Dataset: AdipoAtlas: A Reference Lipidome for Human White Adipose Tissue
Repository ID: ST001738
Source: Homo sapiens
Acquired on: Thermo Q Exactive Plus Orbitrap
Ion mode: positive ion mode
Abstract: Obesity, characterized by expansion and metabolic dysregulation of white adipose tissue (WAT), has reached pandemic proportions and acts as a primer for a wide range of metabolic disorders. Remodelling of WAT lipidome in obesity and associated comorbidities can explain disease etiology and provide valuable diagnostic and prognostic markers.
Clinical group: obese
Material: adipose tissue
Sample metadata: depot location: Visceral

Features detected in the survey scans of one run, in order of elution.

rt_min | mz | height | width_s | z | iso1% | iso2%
4.49 | 238.217 | 2.5e5 | 5 | - | - | -
4.50 | 158.154 | 1.2e6 | 26 | - | - | -
4.52 | 193.986 | 1.6e6 | 119 | - | - | -
4.52 | 412.746 | 3.7e5 | 21 | 1 | 18 | -
4.53 | 540.375 | 1.2e6 | 6 | 1 | 35 | -
4.53 | 711.970 | 4.6e5 | 42 | - | - | -
4.53 | 325.321 | 3.7e5 | 5 | 1 | 24 | -
4.53 | 198.997 | 3.4e5 | 15 | - | - | -
4.53 | 649.106 | 1.9e5 | 8 | - | - | -
4.53 | 201.997 | 7.7e5 | 169 | - | - | -
4.53 | 545.330 | 2.7e5 | 7 | 1 | 35 | -
4.53 | 240.066 | 2.5e5 | 15 | - | - | -
4.54 | 199.189 | 9.7e5 | 282 | 1 | 8 | -
4.55 | 204.196 | 6.9e5 | 5 | - | - | -
4.56 | 165.114 | 6.7e5 | 3 | - | - | -
4.56 | 377.233 | 6.6e5 | 11 | 2 | 29 | -
4.56 | 178.109 | 4.3e5 | 12 | - | - | -
4.56 | 192.124 | 4.2e5 | 6 | - | - | -
4.56 | 200.237 | 3.9e5 | 6 | - | - | -
4.56 | 725.986 | 2.1e5 | 36 | - | - | -
4.57 | 367.274 | 2.1e5 | 6 | - | - | -
4.59 | 201.072 | 1.8e6 | 13 | 1 | 10 | -
4.59 | 198.997 | 2.5e5 | 5 | - | - | -
4.59 | 202.180 | 1.2e6 | 7 | 1 | 15 | -
4.60 | 223.097 | 3.9e5 | 70 | 1 | 20 | -
4.61 | 697.453 | 1.6e6 | 47 | 1 | 34 | -
4.61 | 430.389 | 1.0e6 | 5 | 1 | 39 | -
4.61 | 322.956 | 4.6e5 | 77 | - | - | -
4.61 | 698.958 | 2.6e5 | 23 | - | - | -
4.61 | 747.498 | 2.5e5 | 40 | - | - | -
4.61 | 175.999 | 2.1e5 | 31 | - | - | -
4.62 | 711.469 | 6.8e5 | 38 | - | - | -
4.62 | 205.994 | 5.7e5 | 111 | - | - | -
4.62 | 428.374 | 4.2e5 | 5 | - | - | -
4.62 | 356.991 | 2.4e5 | 38 | - | - | -
4.62 | 339.018 | 2.3e5 | 7 | - | - | -
4.62 | 323.040 | 2.3e5 | 52 | - | - | -
4.63 | 153.114 | 8.6e5 | 3 | - | - | -
4.63 | 163.098 | 6.3e5 | 3 | - | - | -
4.63 | 192.124 | 4.0e5 | 2 | - | - | -
4.63 | 190.109 | 2.6e5 | 5 | - | - | -
4.63 | 165.965 | 2.6e5 | 87 | - | - | -
4.63 | 167.129 | 2.5e5 | 4 | - | - | -
4.63 | 177.114 | 2.4e5 | 3 | - | - | -
4.63 | 180.124 | 2.3e5 | 5 | - | - | -
4.63 | 167.093 | 2.1e5 | 2 | - | - | -
4.63 | 179.093 | 1.9e5 | 6 | - | - | -
4.65 | 207.186 | 6.4e5 | 5 | - | - | -
4.65 | 285.290 | 1.1e6 | 6 | 1 | 22 | -
4.66 | 214.095 | 4.2e5 | 8 | - | - | -
4.66 | 163.969 | 3.4e5 | 100 | - | - | -
4.66 | 201.002 | 2.4e5 | 13 | - | - | -
4.68 | 201.072 | 1.9e6 | 4 | - | - | -
4.68 | 402.358 | 1.2e6 | 5 | 1 | 30 | -
4.68 | 175.001 | 2.2e5 | 64 | - | - | -
4.68 | 299.940 | 2.0e5 | 55 | - | - | -
4.69 | 212.016 | 2.6e5 | 113 | - | - | -
4.70 | 450.322 | 3.4e5 | 16 | 1 | 34 | -
4.71 | 432.311 | 6.2e5 | 13 | 1 | 31 | -
4.71 | 214.084 | 4.8e5 | 13 | - | - | -
4.71 | 414.300 | 3.3e5 | 13 | 1 | 29 | -
4.72 | 164.967 | 6.8e5 | 67 | - | - | -
4.72 | 205.039 | 3.3e5 | 87 | - | - | -
4.72 | 176.989 | 3.1e5 | 140 | - | - | -
4.72 | 279.932 | 3.0e5 | 74 | - | - | -
4.72 | 198.997 | 3.0e5 | 8 | - | - | -
4.72 | 205.086 | 2.0e5 | 7 | - | - | -
4.73 | 176.983 | 1.0e6 | 188 | - | - | -
4.73 | 217.012 | 3.1e5 | 16 | - | - | -
4.73 | 203.070 | 3.1e5 | 93 | - | - | -
4.73 | 326.181 | 2.7e5 | 6 | - | - | -
4.75 | 158.978 | 1.1e6 | 49 | - | - | -
4.75 | 162.005 | 3.9e5 | 108 | - | - | -
4.76 | 151.098 | 3.6e5 | 3 | - | - | -
4.76 | 153.114 | 3.4e5 | 5 | - | - | -
4.76 | 201.002 | 2.0e5 | 2 | - | - | -
4.77 | 217.050 | 2.1e6 | 108 | - | - | -
4.77 | 162.969 | 1.3e6 | 31 | - | - | -
4.77 | 218.010 | 4.3e5 | 116 | - | - | -
4.77 | 297.942 | 4.2e5 | 80 | - | - | -
4.78 | 199.144 | 1.9e5 | 6 | - | - | -
4.78 | 202.000 | 1.2e6 | 174 | - | - | -
4.78 | 203.996 | 1.1e6 | 151 | - | - | -
4.78 | 182.032 | 9.1e5 | 95 | - | - | -
4.78 | 166.052 | 6.0e5 | 25 | - | - | -
4.78 | 282.191 | 4.5e5 | 5 | - | - | -
4.78 | 199.006 | 3.2e5 | 23 | - | - | -
4.78 | 201.002 | 2.5e5 | 3 | - | - | -
4.79 | 201.072 | 1.9e6 | 4 | - | - | -
4.79 | 161.968 | 1.3e6 | 7 | - | - | -
4.79 | 203.971 | 1.9e5 | 93 | - | - | -
4.79 | 333.974 | 1.9e5 | 38 | - | - | -
4.80 | 214.085 | 4.9e5 | 13 | - | - | -
4.80 | 201.976 | 4.5e5 | 101 | - | - | -
4.81 | 198.989 | 2.6e5 | 38 | - | - | -
4.82 | 214.095 | 4.1e5 | 8 | - | - | -
4.82 | 210.028 | 4.0e5 | 125 | - | - | -
4.82 | 408.252 | 3.9e5 | 52 | - | - | -
4.83 | 174.957 | 3.7e5 | 103 | - | - | -
4.83 | 300.024 | 3.6e5 | 100 | - | - | -
4.83 | 274.937 | 2.2e5 | 94 | - | - | -
4.84 | 222.055 | 2.7e5 | 7 | - | - | -
4.85 | 297.991 | 8.6e5 | 101 | - | - | -
4.85 | 315.964 | 7.3e5 | 100 | - | - | -
4.85 | 316.002 | 3.5e5 | 95 | - | - | -
4.85 | 202.073 | 2.9e5 | 92 | - | - | -
4.85 | 612.432 | 2.8e5 | 7 | - | - | -
4.85 | 434.759 | 2.8e5 | 8 | - | - | -
4.85 | 699.931 | 2.5e5 | 6 | - | - | -
4.86 | 167.049 | 6.3e5 | 120 | - | - | -
4.86 | 200.023 | 4.8e5 | 104 | - | - | -
4.86 | 445.750 | 3.6e5 | 16 | - | - | -
4.86 | 218.975 | 3.0e5 | 51 | - | - | -
4.86 | 537.275 | 2.8e5 | 8 | 1 | 25 | -
4.86 | 734.485 | 2.1e5 | 14 | - | - | -
4.87 | 162.969 | 1.1e6 | 4 | - | - | -
4.88 | 161.968 | 1.2e6 | 3 | - | - | -
4.88 | 353.084 | 2.7e5 | 93 | - | - | -
4.89 | 697.955 | 1.2e6 | 46 | - | - | -
4.89 | 320.958 | 1.0e6 | 86 | - | - | -
4.89 | 235.012 | 7.7e5 | 109 | - | - | -
4.89 | 455.260 | 6.8e5 | 9 | 1 | 25 | -
4.89 | 184.003 | 6.0e5 | 66 | - | - | -
4.89 | 183.077 | 3.6e5 | 35 | - | - | -
4.89 | 185.022 | 3.1e5 | 58 | - | - | -
4.89 | 392.749 | 2.9e5 | 12 | - | - | -
4.89 | 201.002 | 2.8e5 | 8 | - | - | -
4.89 | 240.028 | 2.6e5 | 71 | - | - | -
4.89 | 784.490 | 2.4e5 | 12 | - | - | -
4.89 | 408.753 | 1.9e5 | 56 | - | - | -
4.90 | 515.293 | 3.3e5 | 10 | 1 | 20 | -
4.91 | 733.984 | 4.4e5 | 37 | - | - | -
4.91 | 153.114 | 2.8e5 | 5 | - | - | -
4.91 | 361.245 | 1.0e6 | 13 | 1 | 25 | -
4.91 | 214.084 | 4.6e5 | 9 | - | - | -
4.92 | 161.968 | 1.2e6 | 4 | - | - | -
4.92 | 274.975 | 4.2e5 | 88 | - | - | -
4.92 | 184.065 | 2.3e5 | 71 | - | - | -
4.94 | 155.154 | 9.7e5 | 2 | - | - | -
4.94 | 214.095 | 4.1e5 | 7 | - | - | -
4.94 | 403.740 | 2.5e5 | 12 | - | - | -
4.95 | 153.114 | 6.7e5 | 3 | - | - | -
4.95 | 151.098 | 4.6e5 | 4 | - | - | -
4.95 | 158.997 | 2.2e5 | 98 | - | - | -
4.95 | 193.005 | 2.1e5 | 63 | - | - | -
4.96 | 443.774 | 1.5e6 | 19 | - | - | -
4.96 | 584.401 | 9.0e5 | 6 | 1 | 28 | -
4.97 | 155.154 | 1.3e6 | 4 | 1 | 10 | -
4.98 | 302.196 | 6.7e5 | 15 | - | - | -
4.98 | 399.748 | 2.5e5 | 8 | - | - | -
4.99 | 316.962 | 2.7e5 | 90 | - | - | -
5.01 | 202.994 | 2.2e6 | 9 | - | - | -
5.01 | 719.466 | 1.3e6 | 44 | - | - | -
5.01 | 202.014 | 4.4e5 | 89 | - | - | -
5.01 | 236.985 | 2.2e5 | 81 | - | - | -
5.02 | 198.997 | 2.7e5 | 10 | - | - | -
5.04 | 161.968 | 1.3e6 | 7 | - | - | -
5.04 | 720.469 | 5.9e5 | 42 | 1 | 13 | -
5.04 | 160.987 | 3.6e5 | 86 | - | - | -
5.04 | 191.980 | 2.8e5 | 100 | - | - | -
5.04 | 201.072 | 1.9e6 | 6 | - | - | -
5.04 | 333.213 | 7.6e5 | 13 | - | - | -
5.04 | 733.482 | 5.9e5 | 43 | - | - | -
5.04 | 201.002 | 2.7e5 | 8 | - | - | -
5.04 | 199.006 | 2.6e5 | 22 | - | - | -
5.04 | 747.999 | 2.2e5 | 19 | - | - | -
5.05 | 256.965 | 5.8e5 | 98 | - | - | -
5.05 | 399.246 | 5.7e5 | 11 | 1 | 11 | -
5.05 | 292.948 | 2.2e5 | 75 | - | - | -
5.06 | 214.095 | 4.2e5 | 11 | - | - | -
5.06 | 258.185 | 2.0e5 | 5 | - | - | -
5.07 | 364.197 | 3.1e5 | 12 | - | - | -
5.08 | 151.098 | 5.6e5 | 3 | - | - | -
5.08 | 421.752 | 2.3e5 | 24 | - | - | -
5.08 | 178.109 | 2.0e5 | 3 | - | - | -
5.11 | 202.994 | 2.0e6 | 6 | - | - | -
5.11 | 282.014 | 4.0e5 | 97 | - | - | -
5.11 | 317.959 | 3.3e5 | 81 | - | - | -
5.12 | 163.098 | 6.3e5 | 7 | - | - | -
5.12 | 201.002 | 2.3e5 | 4 | - | - | -
5.13 | 161.968 | 1.1e6 | 4 | - | - | -
5.14 | 201.072 | 1.7e6 | 13 | - | - | -
5.15 | 198.997 | 2.6e5 | 9 | - | - | -
5.16 | 719.968 | 1.0e6 | 46 | - | - | -
5.16 | 153.114 | 9.1e5 | 4 | - | - | -
5.16 | 151.098 | 7.1e5 | 4 | - | - | -
5.16 | 165.114 | 5.0e5 | 7 | - | - | -
5.16 | 167.129 | 3.7e5 | 5 | - | - | -
5.17 | 161.968 | 1.1e6 | 4 | - | - | -
5.17 | 721.944 | 1.9e5 | 12 | - | - | -
5.17 | 214.095 | 4.7e5 | 21 | - | - | -
5.17 | 201.002 | 2.7e5 | 20 | - | - | -
5.19 | 164.967 | 5.2e5 | 58 | - | - | -
5.19 | 204.994 | 4.8e5 | 45 | - | - | -
5.23 | 770.012 | 2.1e5 | 18 | - | - | -
5.23 | 161.968 | 1.1e6 | 4 | - | - | -
5.24 | 430.265 | 6.7e5 | 49 | - | - | -
5.24 | 755.495 | 5.0e5 | 41 | - | - | -
5.24 | 198.997 | 2.5e5 | 11 | - | - | -
5.26 | 170.027 | 2.3e5 | 122 | - | - | -
5.26 | 233.112 | 2.0e5 | 54 | - | - | -
5.29 | 755.997 | 4.5e5 | 44 | - | - | -
5.29 | 175.975 | 3.2e5 | 124 | - | - | -
5.29 | 313.285 | 2.0e5 | 5 | - | - | -
5.29 | 769.510 | 1.9e5 | 40 | - | - | -
5.29 | 321.290 | 4.5e5 | 5 | 1 | 24 | -
5.31 | 303.105 | 2.5e5 | 6 | - | - | -
5.33 | 423.777 | 9.9e5 | 11 | 2 | 31 | -
5.33 | 298.150 | 4.4e5 | 6 | - | - | -
5.34 | 153.114 | 6.3e5 | 4 | - | - | -
5.34 | 190.109 | 2.3e5 | 5 | - | - | -
5.34 | 425.753 | 2.0e5 | 9 | - | - | -
5.35 | 151.098 | 4.7e5 | 6 | - | - | -
5.35 | 430.767 | 2.8e5 | 37 | - | - | -
5.35 | 198.997 | 2.0e5 | 6 | - | - | -
5.36 | 423.275 | 2.3e6 | 11 | - | - | -
5.36 | 466.289 | 3.7e5 | 14 | - | - | -
5.36 | 199.006 | 2.2e5 | 21 | - | - | -
5.36 | 756.498 | 2.0e5 | 11 | - | - | -
5.36 | 214.085 | 5.3e5 | 24 | - | - | -
5.36 | 628.427 | 4.9e5 | 7 | 1 | 34 | -
5.37 | 214.085 | 5.6e5 | 36 | - | - | -
5.37 | 193.002 | 2.9e5 | 126 | - | - | -
5.37 | 467.764 | 2.2e5 | 9 | - | - | -
5.38 | 161.968 | 1.1e6 | 9 | - | - | -
5.40 | 499.286 | 4.0e5 | 9 | - | - | -
5.40 | 198.997 | 2.2e5 | 25 | - | - | -
5.41 | 465.788 | 1.1e6 | 12 | 1 | 8 | -
5.42 | 443.765 | 2.0e5 | 23 | - | - | -
5.43 | 166.054 | 2.4e5 | 56 | - | - | -
5.44 | 427.390 | 6.6e5 | 5 | 1 | 29 | -
5.44 | 425.374 | 2.9e5 | 5 | - | - | -
5.45 | 452.278 | 8.6e5 | 49 | - | - | -
5.45 | 421.259 | 3.4e5 | 7 | 2 | 54 | -
5.46 | 161.968 | 9.6e5 | 17 | - | - | -
5.46 | 153.114 | 4.1e5 | 6 | - | - | -
5.47 | 151.098 | 4.2e5 | 6 | - | - | -
5.47 | 165.114 | 2.6e5 | 6 | - | - | -
5.47 | 178.109 | 1.9e5 | 8 | - | - | -
5.48 | 171.149 | 6.2e5 | 42 | 1 | 10 | -
5.48 | 214.095 | 4.3e5 | 8 | - | - | -
5.49 | 192.125 | 2.0e5 | 9 | - | - | -
5.53 | 466.330 | 1.5e6 | 9 | 1 | 27 | -
5.53 | 178.134 | 1.3e6 | 5 | 1 | 11 | -
5.54 | 247.144 | 9.9e5 | 5 | 1 | 15 | -
5.54 | 277.062 | 2.7e5 | 9 | - | - | -
5.54 | 277.053 | 2.3e5 | 10 | - | - | -
5.54 | 194.118 | 2.1e5 | 8 | - | - | -
5.55 | 261.088 | 1.2e6 | 9 | 1 | 9 | -
5.55 | 215.139 | 2.0e5 | 9 | - | - | -
5.56 | 464.314 | 1.5e6 | 8 | - | - | -
5.56 | 237.090 | 2.3e5 | 9 | - | - | -
5.57 | 741.981 | 9.8e5 | 44 | - | - | -
5.57 | 295.026 | 2.7e5 | 9 | - | - | -
5.57 | 669.437 | 2.1e5 | 15 | 2 | 68 | -
5.58 | 399.358 | 1.0e6 | 5 | 1 | 30 | -
5.59 | 465.317 | 3.5e5 | 8 | - | - | -
5.59 | 421.340 | 1.9e5 | 5 | - | - | -
5.60 | 202.994 | 1.9e6 | 16 | - | - | -
5.60 | 303.105 | 5.9e5 | 6 | 1 | 11 | -
5.60 | 452.314 | 2.5e5 | 9 | - | - | -
5.60 | 661.528 | 2.4e5 | 14 | 1 | 38 | -
5.61 | 298.150 | 8.2e5 | 6 | 1 | 13 | -
5.61 | 452.780 | 3.6e5 | 46 | - | - | -
5.61 | 199.189 | 9.1e5 | 37 | - | - | -
5.62 | 214.095 | 4.3e5 | 10 | - | - | -
5.64 | 460.280 | 2.3e5 | 8 | 1 | 29 | -
5.65 | 201.072 | 1.6e6 | 5 | - | - | -
5.65 | 158.154 | 1.4e6 | 30 | - | - | -
5.65 | 223.097 | 4.0e5 | 20 | - | - | -
5.66 | 214.084 | 5.8e5 | 5 | - | - | -
5.68 | 201.002 | 2.1e5 | 13 | - | - | -
5.68 | 198.998 | 1.9e5 | 3 | - | - | -
5.68 | 201.072 | 1.5e6 | 2 | - | - | -
5.68 | 151.098 | 2.8e5 | 6 | - | - | -
5.69 | 163.098 | 3.2e5 | 3 | - | - | -
5.69 | 791.524 | 2.1e5 | 19 | - | - | -
5.69 | 165.114 | 2.0e5 | 7 | - | - | -
5.71 | 763.994 | 7.9e5 | 34 | - | - | -
5.71 | 445.790 | 5.1e5 | 8 | - | - | -
5.71 | 777.508 | 4.7e5 | 34 | - | - | -
5.71 | 393.309 | 4.1e5 | 5 | - | - | -
5.71 | 421.259 | 3.4e5 | 7 | 2 | 44 | -
5.71 | 566.428 | 2.4e5 | 8 | - | - | -
5.73 | 214.085 | 5.5e5 | 10 | - | - | -
5.74 | 445.288 | 1.1e6 | 6 | 1 | 11 | -
5.74 | 161.968 | 9.2e5 | 5 | - | - | -
5.74 | 223.097 | 3.7e5 | 9 | - | - | -
5.74 | 198.997 | 2.2e5 | 27 | - | - | -
5.74 | 194.054 | 4.0e5 | 6 | - | - | -
5.74 | 500.331 | 2.3e5 | 26 | - | - | -
5.74 | 530.325 | 2.1e5 | 6 | - | - | -
5.75 | 741.479 | 1.3e6 | 44 | 1 | 41 | -
5.75 | 196.052 | 4.4e5 | 5 | - | - | -
5.75 | 614.383 | 3.7e5 | 9 | 2 | 89 | -
5.75 | 778.010 | 3.6e5 | 25 | 2 | 60 | -
5.75 | 526.293 | 3.3e5 | 7 | 1 | 22 | -
5.77 | 152.102 | 6.6e5 | 2 | - | - | -
5.77 | 214.095 | 4.1e5 | 12 | - | - | -
5.79 | 763.492 | 9.1e5 | 32 | - | - | -
5.79 | 158.081 | 4.0e5 | 24 | - | - | -
5.79 | 202.180 | 3.6e5 | 7 | - | - | -
5.79 | 524.275 | 2.3e5 | 7 | - | - | -
5.79 | 528.309 | 2.1e5 | 10 | 1 | 33 | -
5.80 | 152.102 | 9.5e5 | 4 | 1 | 9 | -
5.80 | 672.453 | 2.8e5 | 6 | 1 | 42 | -
5.80 | 150.105 | 1.1e6 | 7 | - | - | -
5.80 | 317.259 | 2.7e5 | 5 | - | - | -
5.80 | 151.108 | 2.2e5 | 6 | - | - | -
5.81 | 487.801 | 5.6e5 | 8 | 2 | 32 | -
5.82 | 504.308 | 2.8e5 | 8 | - | - | -
5.84 | 201.072 | 1.3e6 | 5 | - | - | -
5.84 | 215.089 | 5.8e5 | 133 | - | - | -
5.84 | 764.496 | 4.6e5 | 28 | - | - | -
5.84 | 483.328 | 4.2e5 | 10 | 1 | 19 | -
5.84 | 252.046 | 2.2e5 | 18 | - | - | -
5.85 | 224.128 | 1.5e6 | 6 | 1 | 15 | -
5.85 | 214.085 | 5.8e5 | 16 | - | - | -
5.85 | 363.191 | 3.2e5 | 7 | - | - | -
5.86 | 529.400 | 1.7e6 | 5 | 1 | 36 | 6
5.86 | 153.114 | 4.4e5 | 4 | - | - | -
5.86 | 486.346 | 2.8e5 | 8 | - | - | -
5.87 | 482.324 | 1.5e6 | 10 | - | - | -
5.87 | 480.309 | 1.4e6 | 8 | 1 | 27 | -
5.87 | 509.335 | 3.0e5 | 9 | 1 | 30 | -
5.87 | 263.044 | 1.6e6 | 7 | 1 | 11 | -
5.87 | 182.102 | 1.6e6 | 7 | 1 | 9 | -
5.87 | 161.968 | 8.2e5 | 14 | - | - | -
5.87 | 753.613 | 7.4e5 | 6 | 1 | 46 | 13
5.87 | 203.032 | 4.6e5 | 8 | - | - | -
5.87 | 262.060 | 3.6e5 | 6 | - | - | -
5.87 | 733.482 | 3.1e5 | 15 | - | - | -
5.87 | 381.252 | 3.1e5 | 5 | - | - | -
5.87 | 209.040 | 2.8e5 | 6 | - | - | -
5.87 | 515.341 | 2.5e5 | 23 | - | - | -
5.87 | 210.134 | 2.1e5 | 6 | - | - | -
5.88 | 365.278 | 9.9e5 | 6 | 1 | 22 | -
5.89 | 240.232 | 2.8e5 | 6 | - | - | -
5.89 | 285.026 | 2.0e5 | 5 | - | - | -
5.90 | 214.095 | 4.3e5 | 8 | - | - | -
5.90 | 324.207 | 2.8e5 | 198 | - | - | -
5.91 | 158.973 | 2.0e6 | 10 | 1 | 5 | -
5.91 | 201.072 | 1.3e6 | 9 | - | - | -
5.92 | 184.145 | 5.5e5 | 170 | - | - | -
5.92 | 500.277 | 2.2e5 | 12 | - | - | -
5.93 | 478.293 | 1.2e6 | 9 | 1 | 27 | -
5.93 | 216.159 | 1.9e5 | 7 | - | - | -
5.94 | 487.390 | 1.6e6 | 5 | 1 | 33 | 9
5.95 | 474.291 | 8.6e5 | 24 | 2 | 62 | -
5.95 | 233.915 | 2.1e5 | 10 | - | - | -
5.97 | 487.299 | 1.3e6 | 6 | - | - | -
5.97 | 454.293 | 8.5e5 | 7 | 1 | 23 | -
5.97 | 786.007 | 5.4e5 | 12 | - | - | -
5.97 | 799.521 | 2.7e5 | 18 | - | - | -
5.97 | 786.509 | 2.5e5 | 10 | - | - | -
5.98 | 153.114 | 4.7e5 | 4 | - | - | -
5.98 | 163.098 | 4.0e5 | 3 | - | - | -
5.98 | 151.098 | 3.8e5 | 4 | - | - | -
5.98 | 165.114 | 3.2e5 | 4 | - | - | -
5.98 | 178.109 | 2.2e5 | 4 | - | - | -
5.98 | 192.125 | 1.9e5 | 3 | - | - | -
5.99 | 156.981 | 2.7e5 | 100 | - | - | -
6.00 | 202.994 | 1.4e6 | 10 | - | - | -
6.00 | 785.506 | 5.7e5 | 11 | - | - | -
6.00 | 496.304 | 3.1e5 | 7 | 2 | 52 | -
6.00 | 800.023 | 2.5e5 | 14 | 2 | 67 | -
6.01 | 342.176 | 6.9e5 | 4 | 1 | 17 | -
6.01 | 170.129 | 5.3e5 | 197 | - | - | -
6.01 | 529.682 | 2.9e5 | 9 | 3 | 94 | -
6.01 | 302.196 | 2.6e5 | 5 | - | - | -
6.02 | 214.085 | 4.4e5 | 12 | - | - | -
6.02 | 260.167 | 2.2e5 | 4 | - | - | -
6.03 | 240.016 | 2.1e5 | 2 | - | - | -
6.04 | 198.989 | 1.4e6 | 3 | - | - | -
6.04 | 198.951 | 8.1e5 | 3 | - | - | -
6.04 | 245.079 | 7.1e5 | 11 | - | - | -
6.04 | 218.937 | 3.8e5 | 2 | - | - | -
6.04 | 214.096 | 3.1e5 | 7 | - | - | -
6.04 | 200.947 | 2.9e5 | 3 | - | - | -
6.05 | 247.004 | 1.6e6 | 4 | - | - | -
6.05 | 282.950 | 1.5e6 | 3 | - | - | -
6.05 | 164.921 | 1.0e6 | 3 | - | - | -
6.05 | 157.084 | 9.2e5 | 4 | - | - | -
6.05 | 239.978 | 5.4e5 | 4 | - | - | -
6.05 | 365.278 | 5.0e5 | 3 | - | - | -
6.05 | 174.014 | 4.8e5 | 2 | - | - | -
6.05 | 185.115 | 4.7e5 | 5 | - | - | -
6.05 | 301.141 | 4.6e5 | 4 | - | - | -
6.05 | 299.183 | 4.1e5 | 4 | - | - | -
6.05 | 347.131 | 4.0e5 | 4 | - | - | -
6.05 | 153.064 | 3.9e5 | 4 | - | - | -
6.05 | 258.962 | 3.9e5 | 4 | - | - | -
6.05 | 243.938 | 3.2e5 | 2 | - | - | -
6.05 | 185.959 | 3.2e5 | 3 | - | - | -
6.05 | 209.040 | 3.0e5 | 3 | - | - | -
6.05 | 206.028 | 3.0e5 | 3 | - | - | -
6.05 | 165.001 | 2.9e5 | 3 | - | - | -
6.05 | 285.949 | 2.7e5 | 3 | - | - | -
6.05 | 369.113 | 2.5e5 | 2 | - | - | -
6.05 | 338.968 | 2.4e5 | 3 | - | - | -
